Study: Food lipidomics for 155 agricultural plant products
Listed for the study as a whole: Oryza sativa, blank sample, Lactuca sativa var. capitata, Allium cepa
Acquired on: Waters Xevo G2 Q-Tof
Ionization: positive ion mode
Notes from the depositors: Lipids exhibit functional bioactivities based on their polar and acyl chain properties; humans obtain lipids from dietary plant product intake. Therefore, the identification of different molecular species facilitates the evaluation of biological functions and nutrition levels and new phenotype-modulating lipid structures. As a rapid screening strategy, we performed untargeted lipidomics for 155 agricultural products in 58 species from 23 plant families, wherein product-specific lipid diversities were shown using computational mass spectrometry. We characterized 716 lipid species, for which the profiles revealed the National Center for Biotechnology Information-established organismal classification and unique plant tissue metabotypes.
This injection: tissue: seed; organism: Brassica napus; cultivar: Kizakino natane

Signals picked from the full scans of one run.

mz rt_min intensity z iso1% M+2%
205.089 3.32 4.2e2 - - -
406.299 3.33 7.0e2 - - -
449.335 3.34 1.0e3 - - -
569.438 3.34 9.3e2 - - -
384.343 3.34 8.8e2 - - -
156.116 3.34 6.1e2 - - -
293.198 3.34 4.5e2 - - -
601.390 3.35 1.2e3 - - -
1147.831 3.35 1.0e3 - - -
151.102 3.35 5.8e2 - - -
167.031 3.35 5.8e2 - - -
672.506 3.35 4.4e2 - - -
111.092 3.35 3.9e2 - - -
752.510 3.35 3.4e2 - - -
816.568 3.36 4.0e2 - - -
450.325 3.36 4.0e2 - - -
139.049 3.36 3.5e2 - - -
163.137 3.36 3.4e2 - - -
774.555 3.38 1.1e3 1 54 -
312.325 3.38 9.6e2 - - -
151.092 3.38 3.9e2 - - -
385.360 3.38 3.7e2 - - -
698.517 3.39 9.7e2 1 61 -
107.072 3.39 3.9e2 - - -
393.277 3.40 1.2e3 - - -
798.560 3.40 9.5e2 - - -
799.576 3.40 6.2e2 - - -
199.171 3.40 5.3e2 - - -
251.186 3.40 1.4e3 - - -
372.302 3.40 6.2e2 - - -
618.467 3.40 3.7e2 - - -
360.329 3.42 1.3e3 - - -
139.044 3.42 6.2e2 - - -
119.088 3.42 4.8e2 - - -
802.591 3.44 9.3e2 - - -
309.230 3.44 3.8e2 - - -
1176.858 3.48 1.8e3 - - -
393.295 3.48 9.5e2 - - -
139.047 3.48 7.9e2 - - -
442.303 3.48 7.4e2 - - -
429.238 3.48 7.2e2 - - -
826.618 3.48 5.9e2 - - -
608.483 3.50 6.7e2 - - -
798.573 3.50 4.6e2 - - -
612.519 3.50 4.0e2 - - -
610.496 3.50 3.3e2 - - -
875.547 3.53 1.4e3 - - -
275.165 3.54 1.0e3 - - -
457.265 3.54 8.6e2 - - -
372.321 3.54 5.1e2 - - -
293.176 3.56 9.0e2 - - -
442.391 3.57 8.8e2 - - -
193.146 3.57 7.7e2 - - -
855.657 3.57 6.4e2 - - -
114.094 3.57 5.5e2 - - -
552.423 3.57 5.1e2 - - -
167.038 3.57 5.0e2 - - -
464.364 3.59 9.8e2 - - -
826.631 3.59 3.9e2 - - -
146.983 3.61 8.0e2 - - -
668.537 3.61 5.7e2 - - -
237.169 3.61 4.4e2 - - -
840.620 3.63 5.1e2 - - -
423.330 3.63 3.4e2 - - -
633.514 3.65 4.2e2 - - -
171.135 3.68 4.6e2 - - -
430.387 3.69 5.6e2 - - -
728.502 3.71 7.9e2 - - -
646.489 3.71 6.6e2 - - -
958.717 3.73 5.6e2 - - -
166.958 3.73 4.5e2 - - -
457.400 3.73 3.4e2 - - -
228.196 3.75 1.6e3 1 25 -
275.167 3.75 4.8e2 - - -
405.300 3.75 3.5e2 - - -
427.366 3.76 5.2e2 - - -
733.569 3.78 1.4e3 - - -
117.094 3.78 3.7e2 - - -
732.537 3.79 1.7e3 - - -
503.406 3.79 1.0e3 - - -
167.034 3.79 5.5e2 - - -
445.364 3.79 3.9e2 - - -
962.587 3.81 8.5e2 - - -
413.361 3.81 8.2e2 - - -
841.535 3.82 8.9e2 - - -
449.338 3.82 6.4e2 - - -
504.320 3.82 5.1e2 - - -
650.523 3.85 1.4e3 - - -
784.515 3.85 7.5e2 - - -
802.532 3.85 3.9e2 - - -
102.093 3.85 3.7e2 - - -
339.340 3.85 3.5e2 - - -
129.103 3.87 1.5e3 - - -
635.530 3.87 1.3e3 - - -
338.342 3.87 9.5e2 - - -
146.981 3.87 7.4e2 - - -
867.566 3.87 7.2e2 - - -
267.148 3.87 5.5e2 - - -
244.191 3.87 3.6e2 - - -
188.958 3.90 1.8e3 - - -
430.381 3.90 1.5e3 - - -
969.442 3.90 1.1e3 - - -
899.501 3.90 1.1e3 - - -
854.648 3.90 3.7e2 - - -
185.118 3.90 3.6e2 - - -
863.526 3.93 5.9e2 - - -
631.489 3.93 5.0e2 - - -
195.121 3.96 7.1e2 - - -
599.493 3.96 6.0e2 - - -
198.158 3.96 3.6e2 - - -
430.388 3.97 7.0e2 - - -
449.333 3.97 6.0e2 - - -
778.527 3.97 5.6e2 - - -
237.175 3.97 3.7e2 - - -
393.289 3.98 5.3e2 - - -
402.367 3.98 5.0e2 - - -
934.724 3.98 4.1e2 - - -
717.578 3.99 9.1e2 - - -
760.514 3.99 6.8e2 - - -
796.635 3.99 4.6e2 - - -
779.539 3.99 4.6e2 - - -
861.525 3.99 4.6e2 - - -
117.094 4.00 3.9e2 - - -
786.527 4.02 1.3e3 - - -
768.554 4.02 5.6e2 - - -
561.493 4.02 4.8e2 - - -
188.962 4.03 1.5e3 - - -
617.514 4.03 1.3e3 - - -
578.528 4.03 1.0e3 - - -
888.466 4.03 6.8e2 - - -
187.131 4.03 3.3e2 - - -
860.540 4.06 1.6e3 - - -
579.501 4.06 7.2e2 - - -
114.089 4.06 6.6e2 - - -
761.507 4.06 3.6e2 - - -
551.501 4.08 1.6e3 - - -
596.521 4.08 7.0e2 - - -
934.748 4.08 5.3e2 - - -
207.158 4.08 3.6e2 - - -
652.543 4.09 9.6e2 - - -
418.239 4.09 8.1e2 - - -
617.489 4.09 6.7e2 - - -
746.537 4.09 6.3e2 - - -
787.550 4.09 6.0e2 - - -
959.735 4.09 5.5e2 - - -
794.561 4.09 4.2e2 - - -
885.537 4.11 1.6e3 1 56 -
279.162 4.11 1.1e3 - - -
764.510 4.11 7.6e2 - - -
654.566 4.11 6.9e2 - - -
846.398 4.11 4.9e2 - - -
772.560 4.11 4.9e2 - - -
956.713 4.11 4.1e2 - - -
869.581 4.11 3.8e2 - - -
603.532 4.14 1.3e3 - - -
633.496 4.14 1.0e3 - - -
691.559 4.14 8.9e2 - - -
778.482 4.14 4.1e2 - - -
102.094 4.14 4.0e2 - - -
195.127 4.14 3.6e2 - - -
960.746 4.16 1.5e3 1 50 -
768.584 4.16 4.3e2 - - -
615.496 4.16 4.2e2 - - -
735.494 4.18 1.1e3 - - -
718.576 4.18 1.1e3 - - -
444.407 4.18 9.9e2 - - -
771.508 4.18 9.1e2 - - -
151.098 4.18 7.5e2 - - -
430.381 4.18 7.4e2 - - -
226.184 4.18 4.8e2 - - -
156.115 4.18 3.9e2 - - -
477.360 4.18 3.7e2 - - -
634.514 4.18 3.5e2 - - -
111.093 4.19 6.3e2 - - -
393.290 4.19 5.6e2 - - -
804.566 4.19 5.0e2 - - -
940.712 4.20 1.2e3 1 84 40
193.144 4.20 7.1e2 - - -
812.598 4.21 9.6e2 - - -
167.035 4.21 6.6e2 - - -
878.516 4.21 6.4e2 - - -
817.606 4.21 5.9e2 - - -
207.159 4.21 5.1e2 - - -
415.355 4.22 1.8e3 - - -
475.416 4.22 5.3e2 - - -
956.724 4.22 4.0e2 - - -
451.355 4.22 3.4e2 - - -
824.645 4.24 1.4e3 - - -
371.312 4.24 8.1e2 - - -
958.733 4.24 6.7e2 - - -
840.644 4.24 6.4e2 - - -
756.551 4.24 5.4e2 - - -
799.655 4.24 4.5e2 - - -
237.174 4.26 3.4e2 - - -
103.113 4.29 6.8e2 - - -
939.702 4.29 5.6e2 - - -
789.531 4.29 4.9e2 - - -
418.246 4.29 3.6e2 - - -
790.586 4.32 1.2e3 - - -
738.490 4.32 8.8e2 - - -
